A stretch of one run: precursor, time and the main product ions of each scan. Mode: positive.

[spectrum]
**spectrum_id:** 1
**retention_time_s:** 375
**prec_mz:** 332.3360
* 332.3312 <100>
* 240.2679 <20>
* 183.8998 <6>
* 264.8672 <5>
* 91.0533 <4>
* 242.2785 <4>
* 323.8905 <3>
* 293.1726 <3>
* 313.2030 <3>
* 286.8923 <3>
* 268.8954 <2>
* 209.1254 <2>
* 308.9007 <1>
* 184.0046 <1>
* 330.4103 <1>

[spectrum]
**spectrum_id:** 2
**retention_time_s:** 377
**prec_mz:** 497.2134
* 497.2100 <100>
* 275.1158 <56>
* 293.1306 <44>
* 403.0993 <23>
* 323.0918 <15>
* 254.9408 <15>
* 305.0689 <13>
* 303.1079 <13>
* 382.8657 <12>
* 167.9282 <12>
* 407.3158 <11>
* 369.8399 <11>
* 360.3681 <10>
* 203.1489 <10>
* 328.0931 <10>
* 491.4365 <10>
* 341.8599 <9>
* 286.1166 <9>
* 450.8239 <9>
* 361.8751 <8>
* 432.1381 <8>
* 385.0872 <8>
* 399.8537 <8>
* 453.2397 <8>
* 383.1476 <8>
* 388.8552 <8>
* 192.9461 <8>
* 466.3214 <7>

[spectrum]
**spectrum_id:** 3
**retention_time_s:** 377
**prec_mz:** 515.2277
* 497.2069 <100>
* 293.1294 <53>
* 403.0902 <44>
* 385.0878 <36>
* 232.1087 <34>
* 155.1125 <30>
* 296.1340 <26>
* 497.4583 <25>
* 361.8677 <24>
* 436.7733 <24>
* 260.9230 <23>
* 513.3428 <23>
* 247.8806 <22>
* 459.3250 <22>
* 191.0977 <22>
* 238.9493 <21>
* 277.0912 <20>
* 479.8311 <20>
* 285.0974 <19>
* 323.0864 <18>
* 275.1129 <17>
* 346.9998 <17>
* 365.7995 <17>
* 413.8259 <17>
* 486.8209 <17>
* 290.9669 <17>
* 427.0396 <17>
* 498.2094 <16>

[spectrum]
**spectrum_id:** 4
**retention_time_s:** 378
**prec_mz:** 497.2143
* 497.2098 <100>
* 293.1248 <51>
* 434.1516 <25>
* 239.0993 <22>
* 479.1957 <22>
* 334.1602 <22>
* 284.1365 <21>
* 350.8654 <21>
* 465.5562 <20>
* 453.0242 <20>
* 440.4524 <20>
* 370.3643 <19>
* 450.8493 <19>
* 166.9744 <18>
* 300.1203 <18>
* 386.0994 <18>
* 440.0227 <18>
* 133.0860 <17>
* 403.0970 <17>
* 183.1073 <17>
* 192.9491 <17>
* 236.9415 <16>
* 380.3922 <16>
* 351.1628 <16>
* 398.3257 <16>
* 481.8006 <15>
* 195.1054 <15>
* 367.0780 <15>

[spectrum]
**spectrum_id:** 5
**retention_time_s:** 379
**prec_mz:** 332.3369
* 332.3329 <100>
* 240.2668 <12>
* 227.8613 <7>
* 197.1164 <6>
* 191.0591 <5>
* 259.8820 <5>
* 290.8966 <5>
* 317.1620 <5>
* 91.0593 <5>
* 193.0827 <5>
* 303.1917 <4>
* 312.9258 <4>
* 316.9072 <4>
* 254.8756 <4>
* 230.9224 <4>
* 311.9932 <3>
* 310.9221 <3>
* 296.2469 <3>
* 227.1936 <3>
* 300.8713 <2>
* 324.1833 <1>

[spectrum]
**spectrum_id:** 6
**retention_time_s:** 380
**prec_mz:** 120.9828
* 84.9593 <100>
* 102.9700 <67>
* 120.9799 <58>
* 104.0097 <9>
* 107.0714 <9>

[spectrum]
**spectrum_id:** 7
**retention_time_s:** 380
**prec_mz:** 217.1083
* 164.9668 <100>
* 105.0229 <75>
* 157.0773 <68>
* 200.9491 <64>
* 215.0338 <55>

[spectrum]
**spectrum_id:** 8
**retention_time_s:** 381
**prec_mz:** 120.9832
* 84.9605 <100>
* 120.9807 <90>
* 102.9711 <66>
* 88.0320 <13>
* 97.0324 <13>

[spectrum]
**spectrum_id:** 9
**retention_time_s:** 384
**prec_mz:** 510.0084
* 507.4937 <100>
* 507.3234 <90>
* 508.0109 <37>
* 418.2553 <30>
* 471.9447 <29>
* 211.9446 <29>
* 497.1461 <29>
* 265.9024 <28>
* 498.4882 <27>
* 255.2442 <27>
* 376.2068 <27>
* 387.8460 <26>
* 479.9080 <26>
* 405.2017 <25>
* 461.7658 <25>
* 506.8142 <24>
* 492.9209 <24>
* 480.7961 <22>
* 353.2166 <22>
* 147.0455 <22>
* 175.9852 <22>
* 150.9662 <21>
* 183.1008 <19>
* 410.9050 <18>
* 495.4272 <18>
* 149.0887 <17>
* 435.7681 <17>
* 323.3754 <17>

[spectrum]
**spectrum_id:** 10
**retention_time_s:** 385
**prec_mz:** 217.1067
* 217.1058 <100>
* 176.9681 <12>
* 162.9672 <11>
* 175.9748 <10>
* 170.0815 <10>
* 149.0068 <9>
* 200.9232 <7>

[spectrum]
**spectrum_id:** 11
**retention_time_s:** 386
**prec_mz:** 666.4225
* 666.4170 <100>
* 664.4726 <10>
* 432.3064 <9>
* 99.1199 <8>
* 664.4179 <8>
* 644.3490 <7>
* 663.3256 <7>
* 281.2397 <6>
* 408.8638 <6>
* 618.3606 <6>
* 663.4615 <6>
* 566.8095 <6>
* 97.1019 <6>
* 645.7714 <6>
* 627.5817 <6>
* 489.3076 <5>
* 621.6795 <5>
* 243.1587 <5>
* 496.8038 <5>
* 281.1694 <5>
* 336.1089 <5>
* 257.2538 <5>
* 574.8620 <5>
* 192.0985 <5>
* 457.2660 <5>
* 279.1129 <5>
* 663.4210 <5>
* 225.0417 <5>

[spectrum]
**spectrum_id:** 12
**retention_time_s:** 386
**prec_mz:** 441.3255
* 441.3240 <100>
* 277.0962 <22>
* 340.3223 <21>
* 328.8487 <18>
* 430.2188 <17>
* 165.0877 <16>
* 85.0290 <15>
* 107.0731 <15>
* 272.8858 <15>
* 425.9142 <14>
* 391.0310 <13>
* 268.1552 <13>
* 321.1254 <13>
* 159.0487 <12>
* 307.2710 <12>
* 332.2148 <12>
* 326.9183 <11>
* 207.0534 <10>
* 284.2708 <10>
* 243.1587 <9>
* 343.2322 <9>
* 135.1127 <8>
* 381.2900 <8>
* 143.0921 <8>
* 261.0627 <7>
* 338.8637 <7>
* 382.8706 <6>
* 360.3082 <6>

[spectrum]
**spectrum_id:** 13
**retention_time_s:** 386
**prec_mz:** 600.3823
* 600.3753 <100>
* 133.0874 <13>
* 597.3726 <11>
* 598.3643 <8>
* 327.1931 <6>
* 598.8763 <6>
* 144.0770 <6>
* 478.8195 <5>
* 493.0475 <5>
* 454.8199 <5>
* 597.8610 <4>
* 177.1138 <4>
* 232.0537 <4>
* 567.0963 <4>
* 589.8722 <4>
* 261.2108 <4>
* 397.2325 <4>
* 411.8033 <4>
* 417.8290 <4>
* 159.1026 <4>
* 371.2687 <4>
* 113.0614 <4>
* 244.1506 <4>
* 312.8560 <4>
* 416.8192 <4>
* 564.8167 <4>
* 567.0228 <4>
* 321.1538 <4>

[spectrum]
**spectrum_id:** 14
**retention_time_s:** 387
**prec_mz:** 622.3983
* 622.3898 <100>
* 619.8865 <17>
* 619.9315 <7>
* 620.4111 <6>
* 177.1130 <6>
* 619.5992 <4>
* 225.1007 <4>
* 153.0904 <4>
* 517.7924 <4>
* 533.0756 <4>
* 399.3586 <4>
* 333.1849 <4>
* 392.8457 <3>
* 410.3820 <3>
* 463.2446 <3>
* 314.2722 <3>
* 586.7061 <3>
* 421.6687 <3>
* 422.8308 <3>
* 411.3297 <3>
* 535.8531 <3>
* 460.3261 <3>
* 281.2216 <3>
* 448.8807 <3>
* 233.0728 <3>
* 282.8835 <3>
* 451.8508 <3>
* 500.1520 <3>

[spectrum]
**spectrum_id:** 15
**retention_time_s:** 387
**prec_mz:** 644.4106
* 642.4088 <100>
* 641.3963 <73>
* 132.0757 <64>
* 133.0859 <59>
* 623.3478 <59>
* 516.2484 <54>
* 619.3318 <53>
* 586.3282 <51>
* 336.1525 <50>
* 520.8002 <48>
* 641.0364 <48>
* 620.3436 <47>
* 333.2016 <47>
* 443.5014 <46>
* 548.7745 <46>
* 502.0800 <46>
* 554.6993 <44>
* 431.8037 <43>
* 383.3523 <42>
* 470.7983 <42>
* 397.2331 <41>
* 361.8795 <39>
* 641.9030 <39>
* 582.7603 <37>
* 594.2104 <37>
* 553.2883 <36>
* 355.2005 <34>
* 317.1683 <32>

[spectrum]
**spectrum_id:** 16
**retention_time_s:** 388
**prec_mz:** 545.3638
* 177.1128 <100>
* 520.8004 <80>
* 543.3821 <76>
* 133.0868 <73>
* 520.3063 <66>
* 254.1443 <56>
* 251.0719 <53>
* 333.1885 <52>
* 525.1879 <49>
* 213.2222 <48>
* 89.0602 <45>
* 262.1546 <45>
* 498.7976 <41>
* 419.2275 <39>
* 423.4986 <39>
* 439.2518 <38>
* 496.7994 <37>
* 480.7863 <37>
* 521.0201 <37>
* 542.3279 <37>
* 207.0612 <36>
* 407.3380 <36>
* 215.0609 <34>
* 479.3031 <34>
* 507.8524 <34>
* 434.9442 <33>
* 171.0116 <32>
* 261.1302 <32>

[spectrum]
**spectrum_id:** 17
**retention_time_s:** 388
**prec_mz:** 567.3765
* 542.8182 <100>
* 542.3210 <75>
* 233.0708 <67>
* 564.3505 <59>
* 563.8373 <58>
* 177.1122 <58>
* 277.0970 <56>
* 564.8359 <56>
* 551.6285 <49>
* 531.7609 <46>
* 520.3176 <43>
* 210.1147 <40>
* 320.6833 <40>
* 322.1277 <39>
* 515.7823 <39>
* 507.2739 <38>
* 439.4076 <38>
* 338.7318 <36>
* 402.1896 <34>
* 507.3510 <32>
* 565.3437 <32>
* 388.2104 <31>
* 501.8212 <31>
* 562.2427 <31>
* 161.1208 <31>
* 325.2741 <29>
* 123.0788 <29>
* 421.2265 <29>

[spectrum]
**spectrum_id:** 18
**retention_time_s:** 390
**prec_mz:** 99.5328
* 88.0246 <100>
* 79.0165 <37>
* 97.0286 <21>
* 77.9999 <14>

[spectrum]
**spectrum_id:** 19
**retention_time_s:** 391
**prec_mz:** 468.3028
* 468.2991 <100>
* 465.7885 <10>
* 89.0593 <7>
* 466.2905 <6>
* 427.3156 <5>
* 283.1750 <4>
* 133.0862 <3>
* 331.1751 <3>
* 465.2845 <3>
* 465.3093 <3>
* 210.1166 <3>
* 183.0940 <3>
* 448.8627 <3>
* 276.1497 <3>
* 333.8309 <3>
* 270.1154 <3>
* 233.0681 <2>
* 155.0993 <2>
* 164.1125 <2>
* 277.0920 <2>
* 107.0715 <2>
* 257.2445 <2>
* 446.7979 <2>
* 399.7428 <2>
* 241.0767 <2>
* 213.2191 <2>
* 222.1032 <2>
* 161.1168 <2>

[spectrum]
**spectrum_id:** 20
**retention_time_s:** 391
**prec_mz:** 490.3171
* 490.3117 <100>
* 487.3173 <5>
* 225.1599 <5>
* 487.8123 <4>
* 455.7902 <4>
* 89.0595 <4>
* 177.1104 <4>
* 452.4963 <4>
* 247.0986 <4>
* 466.2981 <4>
* 252.0830 <4>
* 262.1077 <4>
* 238.1352 <4>
* 103.0436 <4>
* 109.1015 <4>
* 469.3336 <4>
* 435.8288 <3>
* 189.0062 <3>
* 488.3206 <3>
* 469.2392 <3>
* 285.1656 <3>
* 443.7815 <3>
* 469.5276 <3>
* 376.8956 <3>
* 488.4073 <3>
* 133.0863 <3>
* 461.2899 <3>
* 429.3446 <3>

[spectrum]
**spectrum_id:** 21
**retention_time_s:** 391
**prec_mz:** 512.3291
* 327.2031 <100>
* 507.4994 <87>
* 510.3313 <63>
* 257.2464 <61>
* 502.3516 <54>
* 498.4992 <50>
* 509.3273 <48>
* 427.0985 <47>
* 279.1465 <46>
* 493.9882 <46>
* 508.5118 <41>
* 379.8799 <39>
* 497.1453 <38>
* 337.7881 <37>
* 478.3332 <37>
* 495.3930 <37>
* 482.4195 <37>
* 223.9284 <36>
* 263.8744 <36>
* 321.9319 <35>
* 89.0592 <35>
* 368.8666 <34>
* 339.8489 <34>
* 386.9722 <33>
* 133.0863 <32>
* 251.0782 <31>
* 422.3262 <31>
* 381.1989 <31>

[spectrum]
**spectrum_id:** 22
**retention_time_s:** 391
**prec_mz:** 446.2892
* 446.2859 <100>
* 443.7763 <18>
* 428.8404 <11>
* 444.2710 <9>
* 374.1805 <7>
* 245.0837 <5>
* 428.1556 <5>
* 424.3164 <5>
* 443.2835 <5>
* 237.0624 <5>
* 381.2709 <5>
* 326.1906 <4>
* 226.1666 <4>
* 254.8767 <4>
* 302.2800 <4>
* 429.3377 <4>
* 351.8780 <4>
* 210.1099 <4>
* 315.0216 <4>
* 351.2086 <4>
* 385.3318 <4>
* 437.2515 <4>
* 375.1973 <3>
* 237.0350 <3>
* 242.1614 <3>
* 419.2295 <3>
* 251.0866 <3>
* 333.1891 <3>

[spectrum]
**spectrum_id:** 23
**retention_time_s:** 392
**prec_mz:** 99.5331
* 88.0246 <100>
* 79.0171 <76>
* 97.0321 <24>
* 98.0085 <20>
* 88.9690 <5>

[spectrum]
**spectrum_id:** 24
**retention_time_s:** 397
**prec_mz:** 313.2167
* 313.2128 <100>
* 311.1964 <35>
* 311.7000 <28>
* 233.0696 <15>
* 161.0611 <10>
* 281.1783 <9>
* 181.0420 <8>
* 308.9005 <8>
* 253.1988 <8>
* 272.9181 <8>
* 301.1472 <7>
* 251.9183 <7>
* 252.9455 <7>
* 267.1759 <7>
* 276.8969 <6>
* 311.2617 <6>
* 309.0269 <3>
* 265.9945 <2>
* 262.1982 <2>
* 275.0639 <2>

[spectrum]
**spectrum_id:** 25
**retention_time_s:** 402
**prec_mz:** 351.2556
* 351.2510 <100>
* 349.1775 <26>
* 227.8405 <19>
* 262.9073 <19>
* 340.8957 <12>
* 308.9171 <11>
* 265.8797 <10>
* 349.2722 <10>
* 267.1911 <9>
* 334.1429 <7>
* 349.2383 <7>
* 300.9229 <6>
* 195.1339 <4>
* 346.4242 <2>
* 324.1891 <2>

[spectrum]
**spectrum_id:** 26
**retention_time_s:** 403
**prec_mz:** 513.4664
* 513.4612 <100>
* 481.4361 <39>
* 424.3751 <15>
* 392.3549 <11>
* 482.4378 <8>
* 482.4729 <6>
* 425.3868 <5>
* 391.3685 <4>
* 483.4441 <4>
* 285.1898 <3>
* 178.1618 <3>
* 452.9514 <2>
* 283.2616 <2>
* 142.1710 <2>
* 507.5010 <2>
* 242.8947 <2>
* 409.9143 <2>
* 426.3772 <2>
* 317.1991 <2>
* 435.8483 <2>
* 233.0793 <2>
* 393.3563 <2>
* 251.0763 <2>
* 371.3745 <2>
* 508.4980 <2>
* 466.8080 <2>
* 368.8772 <2>
* 387.7626 <2>

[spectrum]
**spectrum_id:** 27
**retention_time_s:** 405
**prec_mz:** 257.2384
* 225.2074 <100>
* 252.2472 <55>
* 131.0016 <50>
* 146.9890 <50>
* 230.9267 <47>
* 249.1720 <41>
* 239.1451 <38>
* 241.7238 <36>
* 210.1607 <28>
* 238.2210 <14>
* 239.2248 <14>

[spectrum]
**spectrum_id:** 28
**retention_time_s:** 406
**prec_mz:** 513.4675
* 513.4628 <100>
* 481.4357 <56>
* 424.3775 <16>
* 392.3506 <15>
* 482.4410 <12>
* 495.4525 <6>
* 486.2600 <6>
* 379.8609 <5>
* 263.1364 <5>
* 511.3868 <5>
* 83.0910 <5>
* 323.8860 <5>
* 425.3821 <5>
* 460.3029 <5>
* 437.1898 <4>
* 420.8650 <4>
* 191.1409 <4>
* 399.8491 <4>
* 419.8716 <4>
* 500.4893 <4>
* 371.3023 <4>
* 117.0910 <4>
* 292.8962 <4>
* 393.3509 <4>
* 89.0681 <4>
* 287.1764 <4>
* 466.8734 <3>
* 374.8549 <3>

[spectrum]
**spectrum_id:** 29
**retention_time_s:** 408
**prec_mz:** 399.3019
* 339.2667 <100>
* 399.3044 <60>
* 312.3009 <21>
* 340.2721 <19>
* 311.2954 <16>
* 268.2593 <15>
* 341.2644 <12>
* 332.8642 <11>
* 314.9190 <10>
* 350.2194 <10>
* 360.3728 <10>
* 287.8845 <9>
* 315.8412 <9>
* 95.0848 <9>
* 167.0649 <9>
* 354.8748 <9>
* 281.9341 <8>
* 310.9183 <8>
* 397.2942 <8>
* 227.0149 <7>
* 311.8374 <7>
* 381.0671 <7>
* 378.0637 <6>
* 157.0881 <6>
* 281.8974 <6>
* 312.8710 <6>
* 379.1838 <6>
* 254.9128 <6>

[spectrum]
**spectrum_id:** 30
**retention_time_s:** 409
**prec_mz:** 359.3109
* 359.3112 <100>
* 149.1341 <34>
* 245.9298 <29>
* 299.2763 <28>
* 93.0723 <28>
* 242.9048 <24>
* 145.1016 <23>
* 339.8805 <22>
* 340.2161 <20>
* 342.1756 <20>
* 215.1821 <20>
* 280.9365 <19>
* 109.1008 <18>
* 110.1072 <17>
* 269.1876 <17>
* 357.3429 <16>
* 156.9627 <16>
* 239.2193 <16>
* 221.1635 <15>
* 163.1532 <15>
* 244.2168 <14>
* 153.1028 <14>
* 263.0704 <14>
* 231.2163 <14>
* 261.2359 <13>
* 321.8557 <13>
* 191.1806 <12>
* 349.1984 <12>

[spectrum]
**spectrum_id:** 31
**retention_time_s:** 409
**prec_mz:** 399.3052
* 311.2921 <100>
* 339.2756 <60>
* 399.3080 <55>
* 268.2601 <54>
* 196.9171 <22>
* 249.0414 <18>
* 288.0723 <17>
* 312.2976 <16>
* 307.8401 <16>
* 351.3564 <16>
* 397.3602 <16>
* 349.3918 <15>
* 329.8770 <15>
* 196.1247 <15>
* 190.0068 <14>
* 394.2355 <14>
* 309.2784 <13>
* 255.8819 <12>
* 214.2505 <12>
* 381.3204 <12>
* 339.2306 <11>
* 308.9076 <11>
* 346.9988 <11>
* 265.8837 <11>
* 377.1598 <11>
* 390.8820 <10>
* 295.2022 <9>
* 210.0325 <8>

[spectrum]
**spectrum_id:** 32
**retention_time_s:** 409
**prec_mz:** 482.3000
* 482.2964 <100>
* 103.0335 <21>
* 292.8951 <15>
* 467.3457 <14>
* 227.1092 <14>
* 133.0881 <14>
* 85.0984 <13>
* 244.9041 <12>
* 271.2607 <12>
* 130.0506 <12>
* 189.0437 <12>
* 423.3203 <12>
* 204.0737 <11>
* 374.2433 <11>
* 479.9479 <11>
* 479.5138 <11>
* 262.1230 <11>
* 435.8229 <11>
* 480.2886 <10>
* 386.9007 <10>
* 107.0680 <10>
* 269.1105 <10>
* 479.2879 <9>
* 479.7976 <9>
* 446.8681 <9>
* 234.0722 <8>
* 299.0050 <8>
* 428.3470 <8>

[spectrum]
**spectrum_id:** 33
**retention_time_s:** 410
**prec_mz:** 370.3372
* 370.3321 <100>
* 106.0869 <49>
* 351.6641 <27>
* 173.1156 <21>
* 157.9276 <19>
* 243.1417 <16>
* 213.0482 <16>
* 309.3105 <15>
* 268.2636 <15>
* 309.2809 <14>
* 268.8831 <11>
* 247.0834 <11>
* 285.0056 <4>

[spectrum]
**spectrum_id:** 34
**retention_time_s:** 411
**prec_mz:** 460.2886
* 460.2885 <100>
* 457.3286 <32>
* 249.2336 <25>
* 269.2137 <24>
* 440.2911 <23>
* 384.8667 <23>
* 369.8043 <23>
* 210.1196 <22>
* 375.1300 <20>
* 458.2363 <20>
* 189.0458 <20>
* 458.3042 <19>
* 89.0603 <19>
* 133.0841 <18>
* 315.1712 <18>
* 359.2413 <18>
* 357.3198 <18>
* 443.8516 <17>
* 439.0127 <17>
* 358.1880 <16>
* 457.1977 <16>
* 353.1626 <16>
* 385.3530 <15>
* 233.0679 <14>
* 223.1418 <14>
* 413.8299 <14>
* 388.2574 <13>
* 200.9293 <13>

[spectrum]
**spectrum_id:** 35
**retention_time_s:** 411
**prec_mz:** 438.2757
* 359.2457 <100>
* 256.8828 <93>
* 436.0065 <92>
* 341.3972 <80>
* 402.7280 <76>
* 435.7643 <75>
* 378.3004 <71>
* 253.1387 <67>
* 351.2055 <63>
* 417.7579 <61>
* 315.3764 <56>
* 436.7612 <56>
* 313.8799 <55>
* 237.1343 <53>
* 315.2307 <51>
* 408.8549 <51>
* 235.1213 <50>
* 375.1906 <50>
* 251.0462 <49>
* 419.8381 <47>
* 425.2057 <47>
* 314.8450 <45>
* 109.1147 <45>
* 164.1336 <42>
* 325.8182 <42>
* 251.1713 <40>
* 185.0952 <40>
* 428.4242 <39>

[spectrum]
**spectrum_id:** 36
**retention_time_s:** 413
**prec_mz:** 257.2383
* 225.2144 <100>
* 241.2197 <27>
* 90.0932 <26>
* 210.1834 <18>
* 252.2296 <17>
* 224.2013 <13>
* 91.1001 <12>
* 217.9344 <10>
* 224.2199 <9>
* 225.7430 <8>
* 248.9382 <7>
* 203.1330 <7>
* 239.1406 <7>
* 112.0257 <7>
* 223.0492 <7>
* 212.9238 <6>
* 241.7286 <6>
* 174.9519 <5>
* 218.0505 <4>
* 196.1699 <4>
* 238.2175 <4>
* 234.9311 <4>
* 231.2674 <3>
* 226.2489 <2>
* 253.2382 <2>
* 114.0422 <1>

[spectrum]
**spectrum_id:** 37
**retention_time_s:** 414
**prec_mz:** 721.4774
* 721.4693 <100>
* 663.4644 <13>
* 664.4702 <4>
* 630.1333 <3>
* 605.7257 <2>
* 575.7762 <2>
* 81.0700 <2>
* 719.9363 <2>
* 87.0474 <2>
* 429.3500 <2>
* 178.1200 <2>
* 705.4216 <2>
* 565.2748 <2>
* 489.8020 <1>
* 602.2441 <1>
* 459.3539 <1>
* 388.8901 <1>
* 535.9623 <1>
* 304.8791 <1>
* 605.7598 <1>
* 662.4783 <1>
* 706.7476 <1>
* 207.0532 <1>
* 485.7323 <1>
* 626.7728 <1>
* 399.3321 <1>
* 718.8984 <1>
* 509.7577 <1>

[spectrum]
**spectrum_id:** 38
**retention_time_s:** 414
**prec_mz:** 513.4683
* 513.4621 <100>
* 481.4360 <50>
* 424.3787 <14>
* 482.4406 <14>
* 392.3483 <7>
* 391.3676 <7>
* 425.3802 <6>
* 393.3555 <3>
* 483.4448 <2>
* 495.4593 <2>
* 400.0489 <2>
* 346.3532 <2>
* 475.8304 <2>
* 255.0900 <2>
* 255.2286 <2>
* 178.1616 <1>
* 481.3333 <1>
* 389.8940 <1>
* 450.4316 <1>
* 224.0533 <1>
* 460.4780 <1>
* 463.4199 <1>
* 283.2633 <1>
* 309.0119 <1>
* 449.7887 <1>
* 399.9412 <1>
* 457.8230 <1>
* 323.8529 <1>

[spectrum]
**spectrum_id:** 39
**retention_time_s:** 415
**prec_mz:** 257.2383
* 225.2074 <100>
* 91.1012 <38>
* 235.1367 <35>
* 223.0526 <31>
* 185.1326 <28>
* 121.0319 <23>
* 242.9407 <21>
* 222.9326 <20>
* 224.1969 <20>
* 90.0930 <20>
* 241.2159 <19>
* 237.9310 <19>
* 252.2291 <17>
* 181.0368 <14>
* 157.9277 <6>
* 235.1811 <3>

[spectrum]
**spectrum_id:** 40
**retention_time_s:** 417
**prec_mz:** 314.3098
* 314.3078 <100>
* 76.0765 <23>
* 312.3664 <12>
* 296.2932 <7>
* 297.2932 <6>
* 272.2309 <6>
* 303.1827 <5>
* 95.0839 <4>
* 83.0481 <4>
* 132.1032 <3>
* 240.8909 <3>
* 296.3570 <3>
* 254.9155 <2>
* 271.1537 <2>
* 233.1877 <2>

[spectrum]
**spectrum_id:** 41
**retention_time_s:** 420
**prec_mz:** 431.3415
* 413.3257 <100>
* 339.2898 <85>
* 414.3264 <31>
* 131.0682 <21>
* 340.2928 <20>
* 247.2455 <10>
* 265.2486 <10>
* 415.3472 <5>
* 196.0794 <5>
* 135.1141 <5>
* 95.0759 <5>
* 167.1807 <5>
* 167.0884 <5>
* 314.8531 <5>
* 169.1637 <4>
* 101.0623 <4>
* 266.2693 <4>
* 139.1157 <4>
* 303.1571 <4>
* 163.1694 <4>
* 242.0780 <4>
* 404.8503 <4>
* 399.2612 <4>
* 132.0753 <4>
* 415.1226 <4>
* 180.1838 <4>
* 149.0813 <3>
* 87.0440 <3>

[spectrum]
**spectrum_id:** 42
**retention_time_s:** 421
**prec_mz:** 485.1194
* 485.1135 <100>
* 482.3850 <18>
* 420.9475 <13>
* 449.3404 <13>
* 123.0382 <12>
* 246.0764 <12>
* 483.3145 <11>
* 473.8575 <11>
* 400.8789 <11>
* 365.3018 <10>
* 466.1962 <9>
* 483.2443 <9>
* 459.8270 <9>
* 438.2705 <9>
* 399.2318 <9>
* 332.2302 <9>
* 400.1022 <9>
* 465.2214 <9>
* 465.3955 <9>
* 318.8698 <8>
* 450.3945 <8>
* 482.8834 <8>
* 401.8477 <8>
* 480.0337 <7>
* 352.1265 <7>
* 311.1965 <7>
* 469.2404 <7>
* 476.2740 <7>

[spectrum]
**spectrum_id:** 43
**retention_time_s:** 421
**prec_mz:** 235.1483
* 223.0500 <100>
* 235.1450 <48>
* 205.0417 <21>
* 91.0564 <15>
* 122.1040 <15>
* 193.9420 <13>
* 95.0856 <12>
* 194.1365 <11>
* 227.1376 <11>
* 98.9757 <11>
* 167.0208 <11>
* 192.9144 <10>
* 93.0729 <9>
* 211.0471 <4>
* 208.2313 <3>

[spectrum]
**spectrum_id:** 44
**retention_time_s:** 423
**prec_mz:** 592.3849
* 592.3801 <100>
* 311.2925 <12>
* 177.1121 <12>
* 590.3865 <8>
* 233.0756 <8>
* 312.2971 <7>
* 133.0989 <7>
* 589.4150 <7>
* 589.9242 <6>
* 470.7980 <6>
* 437.2276 <6>
* 221.1374 <5>
* 89.0650 <5>
* 318.1984 <5>
* 544.4387 <5>
* 590.3423 <5>
* 462.5242 <5>
* 144.0756 <5>
* 353.2317 <5>
* 543.4077 <5>
* 174.0774 <5>
* 589.8829 <5>
* 586.6593 <5>
* 305.8646 <5>
* 179.1092 <4>
* 539.1728 <4>
* 471.2513 <4>
* 308.2602 <4>

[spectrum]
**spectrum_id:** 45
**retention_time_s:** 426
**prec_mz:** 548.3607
* 548.3577 <100>
* 545.3887 <47>
* 312.6880 <24>
* 546.3987 <23>
* 158.9707 <20>
* 271.1951 <19>
* 345.8448 <19>
* 168.1029 <18>
* 421.8374 <18>
* 243.1235 <16>
* 313.3832 <16>
* 177.1115 <15>
* 525.7790 <15>
* 466.8846 <15>
* 334.2352 <14>
* 429.3320 <14>
* 447.9211 <14>
* 123.0790 <13>
* 277.0966 <13>
* 189.0408 <13>
* 310.8733 <13>
* 474.8274 <13>
* 529.1001 <13>
* 155.1721 <13>
* 311.2008 <13>
* 190.0858 <12>
* 308.9099 <12>
* 490.8496 <12>

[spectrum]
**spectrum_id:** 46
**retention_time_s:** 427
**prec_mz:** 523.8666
* 516.5273 <100>
* 507.4951 <76>
* 498.5085 <75>
* 499.7799 <59>
* 508.0029 <57>
* 349.2500 <56>
* 498.4837 <56>
* 358.3604 <51>
* 516.3008 <49>
* 236.9056 <46>
* 398.8583 <46>
* 351.8980 <45>
* 508.4966 <45>
* 368.9864 <43>
* 353.8402 <42>
* 209.0097 <41>
* 381.2022 <41>
* 89.0605 <39>
* 454.9344 <39>
* 523.8683 <39>
* 417.2527 <38>
* 465.2486 <38>
* 468.7772 <37>
* 469.2445 <37>
* 381.8481 <35>
* 199.1010 <34>
* 251.0933 <33>
* 189.0452 <33>

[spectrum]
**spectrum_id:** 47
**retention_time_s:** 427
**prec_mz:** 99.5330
* 79.0181 <100>
* 88.0238 <49>
* 97.0275 <17>

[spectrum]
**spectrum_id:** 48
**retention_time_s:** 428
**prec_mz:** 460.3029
* 460.3008 <100>
* 268.2678 <40>
* 458.3131 <17>
* 177.1114 <16>
* 458.3637 <13>
* 379.2287 <13>
* 210.1213 <11>
* 315.2180 <11>
* 393.2184 <11>
* 457.3534 <11>
* 133.0884 <10>
* 139.0755 <10>
* 360.3614 <10>
* 457.7852 <10>
* 457.8088 <10>
* 131.0804 <10>
* 352.2041 <10>
* 176.0822 <10>
* 233.0757 <10>
* 314.8889 <9>
* 364.8550 <9>
* 458.0337 <9>
* 261.2620 <9>
* 271.3188 <9>
* 417.3814 <9>
* 429.8348 <8>
* 403.1954 <8>
* 295.0689 <8>

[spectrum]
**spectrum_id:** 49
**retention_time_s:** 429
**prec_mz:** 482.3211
* 331.2373 <100>
* 479.8052 <91>
* 480.3133 <90>
* 301.9111 <83>
* 479.3170 <83>
* 99.0846 <78>
* 480.4494 <71>
* 345.2343 <70>
* 383.8998 <68>
* 382.9782 <66>
* 133.0881 <66>
* 85.1012 <64>
* 375.8364 <62>
* 319.9204 <61>
* 390.7918 <61>
* 471.7530 <59>
* 373.2727 <53>
* 464.8604 <50>
* 417.8763 <47>
* 466.0739 <46>
* 190.1185 <44>
* 255.2364 <43>
* 289.0377 <39>
* 355.2158 <33>
* 339.1436 <31>
* 424.2788 <30>

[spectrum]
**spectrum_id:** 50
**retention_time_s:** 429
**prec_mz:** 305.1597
* 305.1574 <100>
* 161.1335 <15>
* 234.1189 <10>
* 160.0613 <9>
* 278.0515 <8>
* 303.1996 <7>
* 259.1199 <5>
* 251.0785 <4>
* 287.0925 <1>

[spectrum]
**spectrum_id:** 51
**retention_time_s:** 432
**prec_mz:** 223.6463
* 131.0031 <100>
* 212.1471 <91>
* 213.1424 <83>
* 149.0209 <62>
* 95.0851 <51>
* 104.9844 <51>
* 221.1515 <45>
* 222.1018 <40>
* 112.9938 <39>
* 167.0278 <36>
* 148.8490 <20>
* 213.0781 <17>
* 194.1889 <15>

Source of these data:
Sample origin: Homo sapiens
Instrument: maXis
Study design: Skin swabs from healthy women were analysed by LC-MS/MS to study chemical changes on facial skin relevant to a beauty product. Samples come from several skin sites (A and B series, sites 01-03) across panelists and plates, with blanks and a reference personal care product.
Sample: extract: ethanol-water 1:1; material: facial skin swab; clinical group: healthy; method: C18 reverse phase, ESI positive, maXis
Dataset: Shiseido skin samples
